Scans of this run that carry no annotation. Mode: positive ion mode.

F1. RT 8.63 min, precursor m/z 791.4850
130.1285 4
132.1063 5
176.9701 5
194.9803 100
195.9831 5
198.9537 9
313.2622 3
479.2098 3
597.4826 9
617.4524 13
618.4518 6
619.4689 6
620.4714 6
789.4706 13
791.4850 12

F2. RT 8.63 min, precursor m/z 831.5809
166.0774 5
173.0529 6
181.0576 5
283.0019 5
387.1914 4
552.2752 34
553.2753 85
554.2839 22
555.2634 5
597.4796 4
771.3433 4
831.5817 100

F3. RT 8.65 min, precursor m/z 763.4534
102.0928 21
103.0968 4
137.0283 3
176.9681 6
194.9816 8
198.9526 98
216.9615 7
300.1789 7
311.2479 4
403.1866 3
433.1750 4
435.1825 15
449.1798 3
487.2314 12
488.2398 7
489.2545 4
509.2236 13
510.2304 5
511.2371 7
689.4125 10
747.4489 3
761.4344 12
763.4493 100

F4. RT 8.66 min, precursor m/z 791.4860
132.1082 8
176.9682 3
194.9813 100
198.9531 3
313.2597 4
487.2427 4
597.4888 6
617.4509 5
618.4528 3
619.4709 11
620.4868 3
737.4401 11
789.4703 10
791.4833 15

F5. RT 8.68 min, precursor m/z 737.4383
176.9684 6
194.9817 20
198.9533 85
199.9562 4
216.9653 12
273.1645 6
299.1789 4
409.1634 4
435.1854 5
483.2026 4
487.2368 8
509.2213 7
547.4658 3
735.4214 5
737.4384 100

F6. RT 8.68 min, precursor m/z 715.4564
194.9817 100
195.9875 5
211.1870 3
521.4551 17
522.4606 7
543.4374 6
544.4428 4
715.4542 10

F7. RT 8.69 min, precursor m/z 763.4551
102.0941 21
198.9538 100
199.9565 4
216.9668 14
299.1791 5
301.1980 4
435.1865 6
487.2441 15
509.2234 10
510.2278 4
761.4330 7
763.4529 95

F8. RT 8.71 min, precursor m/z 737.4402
176.9709 3
194.9828 3
198.9536 77
199.9558 3
216.9667 12
273.1671 6
299.1843 3
409.1735 2
435.1824 5
461.2254 5
483.2077 5
487.2399 6
488.2379 2
509.2286 8
663.4100 4
735.4232 4
737.4406 100

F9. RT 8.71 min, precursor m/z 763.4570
102.0940 5
198.9533 100
216.9660 15
299.1848 8
435.1919 6
487.2421 10
509.2249 11
689.4209 5
719.3087 4
761.4392 7
763.4555 95

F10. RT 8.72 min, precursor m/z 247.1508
80.9124 7
82.9093 6
107.0270 14
124.0570 100
125.0586 5
147.0724 4
148.0598 35
165.0882 7
189.0968 3

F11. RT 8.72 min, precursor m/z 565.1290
237.1139 2
318.9083 4
323.1448 3
436.9677 8
437.9710 3
438.9653 2
563.1133 5
563.3196 3
563.3624 3
565.1319 100

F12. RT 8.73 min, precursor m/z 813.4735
154.0997 4
164.9056 4
181.0592 4
198.9538 100
216.9662 16
239.9849 4
267.1060 7
268.9881 3
347.1862 15
353.1408 4
483.1950 3
489.2597 5
511.2464 9
535.2502 4
536.2410 4
557.2336 7
565.1314 13
731.3060 5
733.3239 10
735.4185 4
737.4410 5
771.4290 4
811.4625 42
813.4722 95

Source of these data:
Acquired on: impact HD
Run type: blank
Project: Pseudo-nitzschia multistriata
